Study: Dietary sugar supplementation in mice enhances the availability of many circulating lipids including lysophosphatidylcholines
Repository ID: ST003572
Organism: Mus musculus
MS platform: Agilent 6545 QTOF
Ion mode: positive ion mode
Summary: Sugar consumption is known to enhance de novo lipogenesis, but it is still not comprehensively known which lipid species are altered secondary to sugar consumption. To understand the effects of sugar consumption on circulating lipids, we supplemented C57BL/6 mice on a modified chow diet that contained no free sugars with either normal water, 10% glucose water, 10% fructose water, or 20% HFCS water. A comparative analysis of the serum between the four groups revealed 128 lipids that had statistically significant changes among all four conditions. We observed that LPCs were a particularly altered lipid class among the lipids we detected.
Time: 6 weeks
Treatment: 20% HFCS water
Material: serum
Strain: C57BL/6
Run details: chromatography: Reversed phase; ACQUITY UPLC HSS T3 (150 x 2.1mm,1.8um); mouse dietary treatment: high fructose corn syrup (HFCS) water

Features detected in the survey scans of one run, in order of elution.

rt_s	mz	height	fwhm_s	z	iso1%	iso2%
104	225.1	1.1e3	8	-	-	-
104	198.2	1.0e3	5	-	-	-
104	403.2	5.9e2	9	-	-	-
104	280.3	4.2e2	9	-	-	-
104	236.2	3.5e2	8	-	-	-
104	1100.8	3.2e2	8	-	-	-
104	266.2	1.1e3	6	-	-	-
104	265.1	1.1e3	5	-	-	-
104	244.2	3.1e2	4	-	-	-
105	452.2	5.0e2	7	-	-	-
105	179.1	4.5e2	12	-	-	-
105	315.2	6.1e2	6	-	-	-
105	161.1	3.8e2	12	-	-	-
106	184.2	9.3e2	5	-	-	-
106	293.2	3.7e2	9	-	-	-
107	449.2	1.0e3	6	-	-	-
107	293.2	8.2e2	4	-	-	-
107	389.6	6.4e2	9	-	-	-
107	253.2	3.1e2	6	-	-	-
107	466.2	7.4e2	7	-	-	-
107	389.9	5.2e2	5	-	-	-
108	446.0	1.1e3	17	-	-	-
108	278.2	1.0e3	7	-	-	-
108	227.2	4.4e2	10	-	-	-
108	451.2	1.7e3	10	-	-	-
108	445.6	1.2e3	17	-	-	-
108	473.1	4.4e2	6	-	-	-
108	716.4	3.6e2	15	-	-	-
109	668.0	1.2e3	18	-	-	-
109	668.5	9.4e2	17	-	-	-
109	538.3	3.6e2	5	-	-	-
109	250.2	9.6e2	4	-	-	-
109	209.2	7.0e2	9	-	-	-
109	462.8	3.0e2	6	-	-	-
110	279.2	6.4e2	9	-	-	-
110	175.1	4.5e2	3	-	-	-
111	228.2	1.6e3	9	1	16	-
111	250.2	1.2e3	2	-	-	-
111	398.3	1.1e3	7	-	-	-
111	239.2	9.5e2	6	-	-	-
111	257.2	4.8e2	4	-	-	-
111	369.3	3.8e2	6	-	-	-
111	1166.7	3.3e2	4	-	-	-
111	197.2	3.1e2	6	-	-	-
111	274.2	8.6e2	5	-	-	-
111	357.2	4.8e2	5	-	-	-
111	412.9	3.3e2	2	-	-	-
112	373.2	1.4e3	4	-	-	-
112	512.3	5.4e2	4	-	-	-
112	248.2	3.7e2	4	-	-	-
112	460.3	1.9e3	2	-	-	-
112	261.1	1.1e3	3	-	-	-
112	447.3	8.3e2	10	-	-	-
112	200.2	5.7e2	5	-	-	-
112	399.3	3.8e2	3	-	-	-
112	486.4	3.0e2	3	-	-	-
113	713.4	1.7e3	5	1	33	-
113	244.2	4.6e2	5	-	-	-
113	368.3	1.7e3	9	-	-	-
113	163.1	1.3e3	5	-	-	-
113	425.3	1.2e3	7	-	-	-
113	660.4	5.8e2	2	-	-	-
114	351.2	1.1e3	7	-	-	-
114	193.2	5.4e2	4	-	-	-
114	246.2	8.4e2	6	-	-	-
114	514.4	6.3e2	11	-	-	-
114	428.1	5.2e2	7	-	-	-
115	418.2	4.5e2	14	-	-	-
115	233.1	3.4e2	3	-	-	-
115	219.1	5.3e2	6	-	-	-
115	223.1	5.0e2	9	-	-	-
115	201.1	3.2e2	6	-	-	-
116	185.1	1.1e3	6	-	-	-
116	189.1	8.2e2	7	-	-	-
116	445.2	7.7e2	7	-	-	-
116	622.4	6.3e2	5	-	-	-
116	508.2	5.7e2	6	-	-	-
116	231.1	5.4e2	7	-	-	-
116	266.1	4.8e2	7	-	-	-
116	527.2	3.7e2	5	-	-	-
116	173.1	3.1e2	4	-	-	-
116	533.3	5.7e2	9	-	-	-
116	623.4	5.7e2	7	-	-	-
117	446.3	1.8e3	10	-	-	-
117	159.1	1.2e3	7	-	-	-
117	219.2	7.7e2	6	-	-	-
117	223.2	6.3e2	5	-	-	-
117	783.1	3.6e2	3	-	-	-
117	505.3	1.4e3	5	1	37	-
117	203.1	1.0e3	7	-	-	-
117	193.1	9.0e2	5	-	-	-
117	177.1	5.0e2	7	-	-	-
118	513.3	8.4e2	4	-	-	-
118	579.9	5.3e2	10	-	-	-
118	371.2	7.4e2	7	-	-	-
118	207.1	4.9e2	4	-	-	-
118	233.1	4.8e2	5	-	-	-
118	173.1	4.2e2	4	-	-	-
118	601.4	3.9e2	9	-	-	-
118	760.5	3.4e2	13	-	-	-
119	456.3	1.1e3	7	1	28	-
119	557.3	8.5e2	8	-	-	-
119	579.4	5.9e2	9	-	-	-
119	588.4	5.4e2	3	-	-	-
119	157.1	5.3e2	17	-	-	-
119	964.6	6.3e2	9	1	66	-
119	513.8	6.0e2	9	-	-	-
119	1008.6	3.4e2	7	-	-	-
120	320.3	7.7e2	5	-	-	-
120	279.1	7.1e2	5	-	-	-
120	483.4	4.4e2	5	-	-	-
120	535.3	8.7e2	8	1	35	-
121	513.3	1.1e3	6	-	-	-
121	920.6	7.7e2	10	1	61	-
121	557.9	6.7e2	5	-	-	-
121	491.8	6.1e2	9	-	-	-
121	535.8	4.9e2	11	-	-	-
121	491.3	1.1e3	9	-	-	-
121	876.5	1.1e3	9	-	-	-
121	309.1	9.3e2	8	-	-	-
121	251.1	4.6e2	5	-	-	-
121	892.5	3.8e2	4	-	-	-
122	278.2	3.2e2	6	-	-	-
123	877.5	5.7e2	9	-	-	-
123	409.3	5.5e2	7	-	-	-
123	390.9	3.6e2	7	-	-	-
123	253.2	8.7e2	6	-	-	-
124	469.8	5.7e2	8	-	-	-
124	748.8	1.1e3	15	-	-	-
125	832.5	1.5e3	9	-	-	-
125	572.4	4.2e2	11	-	-	-
125	425.3	3.7e2	6	-	-	-
125	357.2	7.0e2	6	-	-	-
125	469.3	6.9e2	11	-	-	-
125	386.3	5.7e2	7	-	-	-
125	242.9	3.4e2	17	-	-	-
126	748.8	1.1e3	8	-	-	-
126	247.2	5.1e2	4	-	-	-
126	444.3	4.9e2	5	-	-	-
126	833.5	8.0e2	7	-	-	-
126	258.2	4.5e2	4	-	-	-
126	1496.6	4.2e2	33	-	-	-
127	226.2	5.1e2	5	-	-	-
127	716.4	3.6e2	7	-	-	-
127	401.2	6.0e2	5	-	-	-
127	560.3	3.9e2	7	-	-	-
128	237.2	5.8e2	10	-	-	-
129	255.2	4.9e2	9	-	-	-
129	440.3	4.4e2	6	-	-	-
129	385.2	3.9e2	6	-	-	-
130	701.4	8.2e2	10	-	-	-
130	514.4	7.0e2	9	-	-	-
131	630.4	4.4e2	15	-	-	-
131	317.2	3.9e2	6	-	-	-
131	412.9	3.1e2	8	-	-	-
131	484.3	2.0e3	6	1	29	-
132	656.4	1.8e3	9	1	44	-
132	269.2	1.4e3	8	-	-	-
132	244.3	1.4e3	7	-	-	-
132	902.8	7.7e2	47	-	-	-
133	612.4	1.7e3	7	1	43	-
133	415.2	1.1e3	6	-	-	-
133	502.3	8.2e2	7	-	-	-
133	389.3	4.9e2	7	-	-	-
133	716.4	3.4e2	9	-	-	-
133	158.2	3.1e2	5	-	-	-
134	484.4	1.7e3	5	-	-	-
134	725.0	1.2e3	13	1	40	-
134	1342.7	3.3e2	4	-	-	-
135	568.3	1.2e3	8	1	42	-
135	483.6	1.0e3	11	-	-	-
136	267.2	7.6e2	8	-	-	-
136	272.3	1.6e3	2	-	-	-
136	748.8	1.3e3	64	-	-	-
136	524.3	1.0e3	5	-	-	-
136	725.5	9.3e2	16	-	-	-
136	171.1	4.1e2	5	-	-	-
136	249.2	3.2e2	9	-	-	-
137	254.3	8.3e2	7	-	-	-
137	307.2	4.7e2	8	-	-	-
137	480.3	4.6e2	6	-	-	-
137	668.5	4.1e2	15	-	-	-
137	335.2	3.6e2	12	-	-	-
137	498.8	1.4e3	6	1	24	-
138	390.9	3.6e2	8	-	-	-
138	499.3	1.0e3	7	-	-	-
138	484.0	9.3e2	15	-	-	-
138	588.8	4.0e2	8	-	-	-
138	214.9	3.6e2	4	-	-	-
138	256.3	3.5e2	4	-	-	-
139	996.6	5.4e2	6	-	-	-
140	302.2	9.5e2	6	-	-	-
140	273.3	5.0e2	8	-	-	-
141	256.3	4.4e2	2	-	-	-
141	214.3	4.8e2	7	-	-	-
142	572.4	4.9e2	15	-	-	-
144	357.2	3.5e2	5	-	-	-
144	616.5	1.8e3	10	1	42	-
144	404.2	4.2e2	7	-	-	-
145	542.4	1.2e3	8	1	35	-
